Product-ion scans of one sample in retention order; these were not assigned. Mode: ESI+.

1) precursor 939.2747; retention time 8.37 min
M/Z | Height
116.047 | 55
133.980 | 55
219.143 | 77
219.177 | 100
220.178 | 50
226.954 | 80
243.949 | 57
249.228 | 50
252.880 | 51
256.947 | 60
265.977 | 50
272.144 | 47
273.949 | 70
295.944 | 52
317.178 | 58
429.278 | 55
484.773 | 60
515.164 | 55
533.461 | 50
582.241 | 49
620.404 | 60
657.422 | 57
661.410 | 72
681.775 | 50
778.375 | 49
852.455 | 53
937.350 | 60
937.656 | 61

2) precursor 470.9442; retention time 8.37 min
M/Z | Height
110.914 | 7
116.054 | 64
117.055 | 11
118.060 | 12
128.120 | 10
128.145 | 7
129.985 | 12
135.002 | 7
172.116 | 100
173.131 | 14
174.112 | 12
190.069 | 7
197.972 | 10
204.090 | 7
219.078 | 9
251.966 | 9
268.009 | 8
270.030 | 7
286.035 | 10
296.794 | 10
301.068 | 10
327.154 | 7
386.840 | 8
437.107 | 9
453.227 | 8
468.352 | 11
469.314 | 8
469.389 | 52

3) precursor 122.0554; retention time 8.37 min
M/Z | Height
106.065 | 100
107.075 | 67
107.103 | 17
108.075 | 24
108.092 | 24

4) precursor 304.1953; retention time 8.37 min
M/Z | Height
112.099 | 6
149.030 | 5
187.995 | 20
191.923 | 19
198.827 | 24
201.129 | 18
201.203 | 5
212.238 | 100
222.912 | 12
254.315 | 13
258.100 | 22
260.099 | 14
261.134 | 16
262.154 | 16

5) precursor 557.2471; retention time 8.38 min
M/Z | Height
117.859 | 27
129.994 | 38
158.152 | 32
158.963 | 33
171.926 | 28
184.895 | 56
185.894 | 35
202.082 | 48
219.151 | 30
226.945 | 40
237.118 | 27
252.870 | 30
255.765 | 28
277.996 | 41
283.261 | 28
313.173 | 28
328.181 | 41
339.413 | 33
342.249 | 25
361.750 | 37
420.262 | 28
473.351 | 28
520.345 | 32
521.295 | 51
553.359 | 49
554.365 | 100
554.860 | 32
555.369 | 60

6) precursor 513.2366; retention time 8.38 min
M/Z | Height
107.970 | 64
116.053 | 52
122.094 | 84
125.064 | 84
158.962 | 74
172.112 | 89
176.142 | 84
184.886 | 95
199.965 | 67
226.954 | 100
244.839 | 74
269.167 | 48
275.913 | 79
278.800 | 52
306.232 | 74
354.140 | 70
372.181 | 66
382.850 | 52
397.966 | 85
434.867 | 72
439.807 | 54
443.312 | 49
468.941 | 69
491.814 | 77
508.465 | 51
510.576 | 57
511.405 | 62

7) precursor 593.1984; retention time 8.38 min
M/Z | Height
134.095 | 29
138.100 | 26
151.969 | 26
193.048 | 45
213.076 | 69
243.949 | 38
252.876 | 25
256.931 | 27
309.129 | 32
310.325 | 33
311.285 | 28
312.301 | 33
320.086 | 28
320.851 | 26
329.169 | 28
360.325 | 25
369.238 | 28
377.255 | 30
421.272 | 28
463.732 | 29
477.332 | 32
479.264 | 47
481.259 | 26
481.330 | 26
533.386 | 55
536.412 | 27
539.690 | 27
591.376 | 100

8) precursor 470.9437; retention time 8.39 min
M/Z | Height
116.019 | 5
116.053 | 23
117.054 | 5
128.143 | 6
131.967 | 4
149.918 | 6
151.188 | 6
170.200 | 9
171.996 | 5
172.025 | 6
172.115 | 73
173.113 | 7
174.112 | 5
182.015 | 6
204.093 | 7
239.047 | 5
257.324 | 5
261.793 | 7
286.034 | 11
288.027 | 6
297.116 | 5
298.992 | 5
316.316 | 5
347.194 | 5
381.792 | 4
468.273 | 5
469.243 | 6
469.388 | 100

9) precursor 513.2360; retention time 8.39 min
M/Z | Height
102.985 | 47
116.049 | 43
129.988 | 51
149.098 | 49
151.082 | 65
158.966 | 48
172.112 | 100
175.952 | 48
184.883 | 43
200.864 | 41
216.903 | 43
220.001 | 62
226.262 | 44
226.954 | 49
253.082 | 52
258.043 | 49
274.797 | 44
283.817 | 39
283.884 | 41
307.183 | 39
342.249 | 43
343.849 | 47
381.053 | 42
406.797 | 54
439.190 | 57
510.599 | 47
510.828 | 42
511.332 | 48

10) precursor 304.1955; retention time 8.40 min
M/Z | Height
120.991 | 26
166.965 | 23
194.765 | 19
212.241 | 100
213.232 | 28
234.237 | 23
271.143 | 17
274.127 | 29
279.062 | 27

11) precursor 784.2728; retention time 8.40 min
M/Z | Height
107.075 | 11
107.968 | 4
122.098 | 100
123.093 | 20
124.087 | 13
143.928 | 4
203.167 | 6
264.085 | 4
368.287 | 5
406.813 | 4
440.208 | 5
452.279 | 5
453.787 | 5
495.272 | 5
607.376 | 5
695.512 | 5
748.522 | 4
781.177 | 5
781.486 | 4

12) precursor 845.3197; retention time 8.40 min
M/Z | Height
123.097 | 28
179.127 | 31
183.058 | 30
206.975 | 32
279.086 | 100
282.143 | 41
297.098 | 60
298.291 | 28
300.154 | 41
306.134 | 28
310.143 | 45
318.162 | 44
327.167 | 30
346.160 | 48
417.292 | 47
449.213 | 33
450.198 | 28
502.375 | 29
561.322 | 33
670.401 | 28
673.467 | 47
730.453 | 29
733.476 | 30
783.569 | 34
842.570 | 86
842.628 | 39
843.581 | 78
843.634 | 41

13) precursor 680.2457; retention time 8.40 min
M/Z | Height
139.000 | 10
191.072 | 11
241.933 | 11
253.066 | 10
281.862 | 10
311.320 | 11
317.911 | 11
327.079 | 15
337.088 | 11
383.140 | 33
384.139 | 12
439.203 | 64
439.666 | 11
440.200 | 21
477.914 | 10
495.265 | 100
496.263 | 30
497.276 | 17
541.421 | 11
551.332 | 57
552.328 | 46
585.216 | 13
607.389 | 55
608.395 | 21
663.441 | 11
677.426 | 23
677.469 | 14
677.476 | 15

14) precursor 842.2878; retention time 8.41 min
M/Z | Height
121.068 | 54
122.094 | 40
158.966 | 76
172.984 | 46
179.071 | 45
207.102 | 40
226.951 | 100
259.958 | 47
279.082 | 99
282.145 | 81
300.155 | 94
301.163 | 41
305.161 | 42
317.170 | 66
328.156 | 69
346.159 | 78
498.281 | 80
507.447 | 48
618.403 | 48
670.422 | 69
673.452 | 42
685.431 | 59
731.442 | 58
731.535 | 50
782.547 | 63
785.580 | 82
786.613 | 56
840.547 | 50

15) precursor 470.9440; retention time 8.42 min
M/Z | Height
116.053 | 31
118.046 | 15
128.145 | 12
138.875 | 13
139.938 | 12
140.867 | 9
172.116 | 100
173.121 | 19
176.150 | 11
184.894 | 9
199.001 | 15
200.177 | 10
207.903 | 10
209.076 | 13
211.034 | 11
234.049 | 11
260.128 | 12
268.013 | 10
277.217 | 13
286.033 | 8
287.052 | 14
294.160 | 10
308.371 | 10
426.175 | 14
452.207 | 9
468.295 | 11
469.299 | 9
469.384 | 69

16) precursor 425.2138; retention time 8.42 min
M/Z | Height
153.088 | 54
166.058 | 8
169.085 | 56
184.894 | 52
201.997 | 98
202.065 | 23
257.072 | 43
282.207 | 15
285.049 | 41
291.191 | 34
313.755 | 48
323.750 | 51
336.095 | 8
343.123 | 70
357.140 | 44
385.152 | 54
385.179 | 61
397.831 | 100
409.169 | 30
421.299 | 39
423.025 | 34
423.350 | 64

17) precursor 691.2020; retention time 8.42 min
M/Z | Height
111.051 | 9
135.007 | 9
159.083 | 10
177.091 | 14
187.071 | 8
205.087 | 17
223.098 | 8
251.090 | 44
252.096 | 23
291.089 | 9
301.161 | 8
304.135 | 10
305.191 | 10
387.342 | 8
516.340 | 8
519.292 | 19
573.389 | 8
577.377 | 12
579.318 | 11
599.481 | 8
628.455 | 8
631.417 | 18
632.447 | 9
633.436 | 13
687.441 | 100
688.443 | 47
689.450 | 18
689.510 | 14

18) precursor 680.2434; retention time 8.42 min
M/Z | Height
119.089 | 13
132.991 | 15
143.995 | 15
158.965 | 12
207.912 | 15
243.940 | 19
251.049 | 21
270.975 | 14
307.112 | 20
311.285 | 21
327.085 | 27
364.174 | 14
383.142 | 42
384.149 | 14
401.911 | 18
434.411 | 12
439.203 | 80
481.724 | 13
495.268 | 100
496.269 | 91
497.275 | 15
551.326 | 88
552.328 | 55
552.382 | 21
607.386 | 70
608.394 | 27
663.458 | 25
677.473 | 23

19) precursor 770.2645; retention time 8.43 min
M/Z | Height
108.081 | 100
109.080 | 32
158.963 | 14
197.004 | 14
232.137 | 14
242.137 | 12
243.940 | 10
249.080 | 11
279.084 | 12
288.167 | 12
334.163 | 12
343.207 | 11
362.928 | 11
383.131 | 16
395.156 | 14
437.732 | 13
488.242 | 11
495.259 | 12
510.257 | 10
511.332 | 12
533.324 | 11
607.367 | 10
663.422 | 11
683.799 | 12
685.430 | 27
687.409 | 11
692.503 | 12
714.345 | 16

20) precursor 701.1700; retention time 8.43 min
M/Z | Height
158.959 | 43
168.894 | 35
188.929 | 32
201.949 | 34
211.095 | 39
226.948 | 100
236.222 | 36
237.113 | 34
254.875 | 32
259.160 | 39
277.937 | 36
291.894 | 30
294.921 | 32
311.127 | 34
311.292 | 34
312.296 | 38
320.878 | 34
330.247 | 41
345.179 | 35
415.405 | 43
418.253 | 31
450.232 | 34
473.218 | 39
502.795 | 49
686.437 | 34
697.456 | 41
698.533 | 35
698.970 | 39

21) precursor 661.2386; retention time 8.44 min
M/Z | Height
133.065 | 13
151.074 | 8
161.061 | 10
179.070 | 26
180.076 | 10
207.064 | 15
225.076 | 60
226.083 | 16
327.079 | 17
377.190 | 26
378.194 | 13
383.138 | 39
384.133 | 17
439.205 | 47
440.212 | 8
489.319 | 39
490.318 | 13
495.265 | 100
496.270 | 18
497.274 | 13
549.339 | 27
550.349 | 19
551.326 | 56
552.326 | 18
601.444 | 37
602.454 | 13
607.384 | 28
658.500 | 8

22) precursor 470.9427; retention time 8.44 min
M/Z | Height
108.917 | 12
115.890 | 8
116.054 | 100
117.057 | 13
118.047 | 11
129.986 | 12
151.970 | 8
158.965 | 10
172.116 | 75
173.119 | 34
180.044 | 10
200.876 | 11
205.087 | 14
208.090 | 11
209.992 | 10
221.059 | 8
252.880 | 11
267.095 | 12
281.890 | 8
286.018 | 10
286.042 | 32
288.045 | 12
315.210 | 12
381.225 | 9
397.074 | 9
427.298 | 10
453.228 | 10
469.383 | 53

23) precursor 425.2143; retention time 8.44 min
M/Z | Height
157.004 | 34
184.889 | 58
211.098 | 55
215.082 | 58
328.723 | 22
336.673 | 52
337.067 | 39
339.791 | 100
362.145 | 40
364.163 | 81
370.874 | 67
408.494 | 51
409.295 | 55
420.251 | 60
423.374 | 57

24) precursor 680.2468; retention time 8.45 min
M/Z | Height
184.887 | 11
184.984 | 8
265.968 | 7
283.265 | 7
327.077 | 10
363.162 | 13
383.141 | 31
384.149 | 20
408.349 | 8
439.204 | 57
440.204 | 15
441.132 | 7
453.732 | 7
495.264 | 61
496.270 | 34
497.283 | 14
551.223 | 7
551.331 | 100
552.331 | 28
553.345 | 13
607.389 | 72
608.398 | 17
623.985 | 7
663.456 | 24
664.463 | 9
677.082 | 7
677.486 | 11
678.514 | 7

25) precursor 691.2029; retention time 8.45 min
M/Z | Height
159.088 | 9
161.095 | 9
177.089 | 9
187.074 | 20
205.086 | 21
216.075 | 9
223.095 | 9
233.081 | 11
251.090 | 31
251.146 | 10
269.099 | 11
308.142 | 10
326.158 | 14
347.148 | 14
385.160 | 9
404.195 | 11
459.268 | 10
520.301 | 10
577.373 | 10
596.392 | 9
607.386 | 11
631.421 | 17
632.435 | 17
686.455 | 11
687.443 | 100
688.449 | 56
689.480 | 31
689.509 | 28

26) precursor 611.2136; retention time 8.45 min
M/Z | Height
134.998 | 68
158.970 | 62
162.056 | 79
171.128 | 68
175.090 | 59
184.892 | 83
209.027 | 68
231.135 | 73
255.155 | 71
255.218 | 76
268.953 | 75
270.142 | 73
284.260 | 84
329.239 | 65
343.215 | 71
360.280 | 76
398.344 | 60
525.302 | 62
537.774 | 68
538.420 | 60
544.376 | 63
576.391 | 78
583.480 | 70
595.570 | 73
609.091 | 79
609.349 | 100
609.368 | 92
609.415 | 81

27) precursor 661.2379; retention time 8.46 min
M/Z | Height
133.068 | 8
161.061 | 23
179.067 | 17
189.052 | 20
207.063 | 21
225.076 | 85
226.074 | 15
307.113 | 11
327.078 | 16
328.081 | 11
377.189 | 13
383.140 | 42
439.202 | 53
440.205 | 14
489.319 | 17
495.263 | 100
496.272 | 30
549.340 | 14
550.340 | 9
551.327 | 64
552.331 | 26
553.331 | 9
601.444 | 30
602.448 | 12
607.386 | 31
608.402 | 9
658.500 | 19
659.515 | 10

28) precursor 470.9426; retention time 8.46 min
M/Z | Height
116.006 | 9
116.053 | 40
128.145 | 8
129.983 | 7
130.984 | 9
168.067 | 7
172.115 | 100
173.117 | 9
174.109 | 16
221.083 | 7
267.964 | 8
268.026 | 7
279.894 | 8
281.876 | 6
344.226 | 8
355.321 | 9
389.205 | 7
397.173 | 11
410.995 | 7
413.181 | 7
444.470 | 4
467.287 | 5
468.445 | 9
469.391 | 24

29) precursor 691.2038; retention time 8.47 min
M/Z | Height
158.962 | 16
187.070 | 11
205.086 | 22
206.088 | 8
216.069 | 10
223.096 | 16
233.087 | 11
244.140 | 7
251.060 | 7
251.090 | 21
252.092 | 12
262.141 | 7
264.234 | 7
269.102 | 15
347.155 | 9
495.321 | 7
517.331 | 8
519.312 | 8
571.407 | 10
572.426 | 7
631.419 | 18
632.420 | 14
632.473 | 8
687.306 | 7
687.440 | 100
688.443 | 36
689.447 | 15
689.501 | 22

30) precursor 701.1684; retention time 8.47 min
M/Z | Height
109.975 | 51
133.087 | 48
158.970 | 59
185.888 | 49
217.998 | 69
226.950 | 100
291.034 | 56
308.227 | 45
311.292 | 55
312.297 | 45
359.870 | 55
362.927 | 53
372.147 | 47
437.890 | 51
492.305 | 57
514.280 | 52
521.236 | 69
551.344 | 45
612.420 | 61
616.292 | 47
633.416 | 56
641.990 | 49
664.422 | 57
685.476 | 69
698.480 | 99
699.065 | 60
699.507 | 68
699.570 | 96

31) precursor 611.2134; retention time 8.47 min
M/Z | Height
135.010 | 89
155.034 | 58
169.839 | 80
173.154 | 62
174.122 | 80
178.922 | 65
184.891 | 67
193.049 | 58
200.949 | 68
201.861 | 62
226.040 | 58
233.179 | 65
254.970 | 73
255.229 | 100
282.267 | 61
283.267 | 58
301.075 | 77
362.197 | 71
371.402 | 61
447.277 | 58
448.170 | 58
452.384 | 70
523.902 | 64
576.405 | 62
583.604 | 73
590.393 | 79
609.443 | 71
609.686 | 83

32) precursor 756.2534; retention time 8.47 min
M/Z | Height
158.959 | 18
166.908 | 14
186.149 | 16
213.941 | 16
226.950 | 17
230.065 | 15
254.074 | 19
347.253 | 17
347.902 | 14
362.932 | 14
364.223 | 18
405.241 | 14
424.282 | 16
440.183 | 18
516.376 | 15
538.424 | 17
540.537 | 14
584.369 | 17
584.975 | 15
607.470 | 15
647.336 | 14
685.437 | 100
686.431 | 76
687.438 | 49
689.463 | 14
692.439 | 21
711.382 | 23
712.370 | 24

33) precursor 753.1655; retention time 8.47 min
M/Z | Height
95.068 | 10
161.021 | 11
226.954 | 12
243.940 | 10
260.167 | 11
283.271 | 10
298.126 | 13
422.288 | 12
424.280 | 12
439.219 | 10
445.234 | 9
495.256 | 11
528.275 | 10
540.412 | 10
605.132 | 10
684.689 | 11
685.433 | 100
686.438 | 47
687.429 | 27
694.370 | 11
695.357 | 13
703.450 | 10
709.377 | 26
710.377 | 16
711.378 | 19
749.544 | 10
750.521 | 10
751.560 | 18

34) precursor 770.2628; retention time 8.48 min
M/Z | Height
102.850 | 8
108.080 | 100
109.078 | 33
110.088 | 7
169.049 | 8
182.988 | 7
185.138 | 7
225.090 | 7
226.951 | 10
259.019 | 7
259.134 | 8
265.954 | 7
294.126 | 7
362.925 | 7
371.027 | 7
438.281 | 7
439.195 | 11
442.261 | 8
495.299 | 6
496.273 | 10
598.891 | 8
607.419 | 13
658.509 | 7
664.425 | 8
685.426 | 20
686.447 | 9
724.541 | 7
767.490 | 9

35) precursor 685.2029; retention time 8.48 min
M/Z | Height
685.435 | 100

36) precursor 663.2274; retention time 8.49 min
M/Z | Height
161.058 | 6
207.064 | 13
225.075 | 11
251.045 | 8
327.076 | 18
328.079 | 8
329.091 | 6
377.187 | 9
383.140 | 50
384.142 | 14
439.201 | 47
440.204 | 18
489.313 | 6
490.299 | 4
495.263 | 100
496.268 | 38
497.270 | 8
549.331 | 8
551.326 | 45
552.327 | 22
553.332 | 5
601.438 | 11
607.388 | 29
608.392 | 13
661.467 | 25

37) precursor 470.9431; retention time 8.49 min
M/Z | Height
116.055 | 35
117.059 | 11
128.143 | 9
129.988 | 14
168.837 | 15
170.096 | 13
170.948 | 10
172.116 | 100
173.121 | 25
173.201 | 6
174.120 | 28
203.757 | 11
204.090 | 12
209.076 | 10
234.042 | 15
265.954 | 14
268.016 | 12
281.892 | 9
286.029 | 11
288.034 | 13
302.201 | 14
342.687 | 11
386.191 | 12
414.905 | 16
438.118 | 13
468.376 | 8
469.324 | 7
469.385 | 38

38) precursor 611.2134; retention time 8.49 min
M/Z | Height
111.084 | 35
149.047 | 33
161.087 | 31
168.111 | 31
184.888 | 22
192.182 | 26
196.150 | 24
209.116 | 22
255.208 | 24
255.237 | 27
271.123 | 30
283.255 | 38
284.992 | 25
287.014 | 38
300.978 | 31
309.258 | 28
311.295 | 23
329.187 | 26
339.203 | 28
350.300 | 25
408.404 | 30
456.478 | 40
543.279 | 23
605.229 | 22
607.396 | 27
609.345 | 100

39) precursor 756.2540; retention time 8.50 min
M/Z | Height
95.069 | 9
197.975 | 8
209.951 | 9
219.953 | 8
228.138 | 8
258.106 | 8
403.243 | 9
403.270 | 12
407.684 | 9
421.131 | 9
423.221 | 11
489.508 | 12
495.248 | 9
496.269 | 9
508.298 | 8
515.381 | 16
549.084 | 8
596.356 | 11
607.445 | 11
628.496 | 8
685.100 | 9
685.432 | 100
686.438 | 68
687.440 | 23
696.110 | 10
711.384 | 12
712.354 | 11
753.478 | 9

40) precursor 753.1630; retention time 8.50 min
M/Z | Height
120.897 | 16
158.962 | 12
200.858 | 13
211.072 | 13
226.951 | 15
246.158 | 15
287.112 | 12
294.942 | 13
302.132 | 15
329.173 | 13
337.673 | 13
394.452 | 16
422.791 | 14
551.367 | 12
684.428 | 12
685.432 | 100
686.436 | 68
687.440 | 19
689.454 | 15
694.334 | 14
708.960 | 15
709.379 | 38
710.369 | 17
710.387 | 16
711.379 | 16
713.405 | 12
749.552 | 15
751.520 | 20

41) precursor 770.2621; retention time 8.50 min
M/Z | Height
108.081 | 100
109.082 | 30
132.081 | 7
158.966 | 12
160.968 | 6
214.990 | 6
226.007 | 6
226.951 | 31
233.020 | 6
269.857 | 6
270.983 | 6
288.152 | 6
390.218 | 7
421.256 | 6
438.793 | 6
441.750 | 6
496.273 | 6
500.374 | 6
545.364 | 7
562.031 | 7
685.429 | 15
686.418 | 10
687.415 | 7
709.490 | 7
727.398 | 6
728.372 | 9
766.521 | 6
767.500 | 9

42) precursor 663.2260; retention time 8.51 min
M/Z | Height
151.073 | 4
179.065 | 5
207.065 | 6
225.074 | 14
227.091 | 5
251.045 | 5
265.072 | 7
307.108 | 7
308.112 | 7
327.077 | 33
328.080 | 5
383.140 | 57
384.139 | 10
439.202 | 91
440.204 | 18
441.207 | 5
489.310 | 5
495.264 | 100
496.269 | 36
497.267 | 4
551.326 | 55
552.330 | 17
553.322 | 4
602.441 | 6
607.390 | 21
608.389 | 12
661.465 | 14

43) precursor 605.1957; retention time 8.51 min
M/Z | Height
140.990 | 25
149.969 | 21
151.085 | 20
161.060 | 72
163.084 | 20
172.825 | 23
179.069 | 43
189.056 | 37
207.067 | 61
225.077 | 76
226.950 | 29
299.144 | 21
319.204 | 20
321.134 | 21
433.254 | 51
434.254 | 23
435.261 | 25
467.257 | 26
483.941 | 24
493.268 | 47
493.309 | 23
494.286 | 53
502.344 | 20
545.382 | 100
602.437 | 26
602.468 | 26
603.434 | 53
603.496 | 24

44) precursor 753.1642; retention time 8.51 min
M/Z | Height
95.066 | 6
130.156 | 6
158.964 | 6
242.922 | 9
243.940 | 7
245.138 | 6
282.280 | 6
306.967 | 6
308.150 | 6
318.184 | 7
424.779 | 7
440.208 | 6
496.282 | 9
543.377 | 6
584.388 | 6
670.473 | 6
685.434 | 100
686.434 | 42
687.434 | 11
693.323 | 6
709.369 | 12
710.388 | 11
711.381 | 16
712.395 | 9
715.366 | 6
750.541 | 6
751.182 | 6
751.519 | 7

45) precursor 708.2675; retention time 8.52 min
M/Z | Height
140.152 | 23
156.988 | 18
158.964 | 17
171.165 | 18
196.098 | 18
216.777 | 16
231.098 | 18
277.923 | 17
315.124 | 20
327.082 | 16
383.141 | 43
384.141 | 17
439.200 | 100
468.308 | 20
495.266 | 86
496.268 | 49
520.232 | 19
551.325 | 93
552.332 | 32
603.474 | 18
607.385 | 46
608.393 | 37
663.447 | 32
687.828 | 18
688.468 | 29
705.478 | 37
706.365 | 21
706.496 | 51

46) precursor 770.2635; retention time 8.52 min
M/Z | Height
107.072 | 10
107.968 | 7
108.082 | 100
109.031 | 9
109.075 | 15
110.073 | 8
121.046 | 9
129.983 | 7
138.065 | 7
155.079 | 10
158.970 | 9
209.073 | 7
226.951 | 9
231.101 | 9
256.211 | 9
279.076 | 7
294.938 | 14
431.313 | 8
438.777 | 7
480.331 | 7
495.264 | 11
525.206 | 8
532.364 | 8
540.319 | 9
592.838 | 8
685.435 | 32
703.428 | 7
768.634 | 8

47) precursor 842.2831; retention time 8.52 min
M/Z | Height
155.089 | 40
158.962 | 44
159.042 | 44
173.066 | 44
175.123 | 46
176.124 | 52
177.100 | 44
185.108 | 48
199.111 | 50
224.970 | 55
230.929 | 43
255.155 | 40
261.070 | 49
282.147 | 48
297.094 | 55
300.165 | 100
310.146 | 63
318.171 | 82
320.158 | 42
346.162 | 82
417.273 | 47
430.917 | 55
498.274 | 52
561.356 | 86
670.438 | 45
673.471 | 48
685.435 | 43
782.569 | 56

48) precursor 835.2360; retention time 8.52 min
M/Z | Height
97.860 | 5
107.964 | 11
110.954 | 5
130.001 | 5
157.088 | 5
158.112 | 5
160.106 | 6
163.035 | 5
170.099 | 7
172.108 | 18
173.079 | 100
174.127 | 6
175.085 | 5
175.122 | 12
176.135 | 8
199.080 | 6
226.952 | 8
323.253 | 5
362.930 | 5
376.162 | 5
378.025 | 5
430.941 | 5
502.322 | 5
631.359 | 5
664.411 | 5
685.430 | 16
686.429 | 5
700.491 | 5

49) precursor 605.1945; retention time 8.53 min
M/Z | Height
133.066 | 29
156.866 | 13
161.058 | 45
179.071 | 43
189.057 | 30
197.080 | 16
207.065 | 45
225.076 | 100
226.079 | 17
321.138 | 20
347.224 | 13
378.196 | 19
433.254 | 15
434.258 | 20
434.313 | 12
486.761 | 13
490.317 | 29
493.279 | 35
494.278 | 16
545.382 | 80
546.389 | 18
547.383 | 13
589.258 | 12
601.457 | 14
602.444 | 13
603.357 | 18
603.409 | 15
603.444 | 14

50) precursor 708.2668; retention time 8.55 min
M/Z | Height
121.998 | 17
141.174 | 21
147.112 | 17
243.944 | 18
271.052 | 18
281.168 | 17
370.169 | 18
371.162 | 20
378.161 | 16
383.143 | 44
384.141 | 17
386.215 | 17
439.202 | 62
439.241 | 21
440.211 | 21
467.977 | 16
495.267 | 100
496.261 | 21
551.321 | 82
552.336 | 26
553.393 | 22
607.393 | 38
608.396 | 20
663.447 | 34
664.456 | 27
666.471 | 18
705.463 | 36
705.509 | 19

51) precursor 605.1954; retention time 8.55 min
M/Z | Height
97.033 | 9
106.073 | 10
129.107 | 10
140.957 | 9
151.086 | 12
161.060 | 43
162.063 | 24
163.023 | 10
165.053 | 14
179.072 | 54
180.076 | 14
189.057 | 21
197.080 | 14
207.064 | 28
225.076 | 100
226.077 | 42
256.125 | 10
305.168 | 9
321.134 | 17
433.257 | 18
434.257 | 16
493.278 | 12
504.547 | 10
545.382 | 43
546.377 | 15
601.466 | 14
602.439 | 22
603.431 | 32

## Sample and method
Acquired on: maXis
Extract: methanol
Run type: standard
Method: Bruker maXis qTOF, C18, positive ESI, data-dependent MS/MS
Material: N-methyl-metacryloyl-lupinine
Dataset: Pretwick Phytochemical Library (NIH)
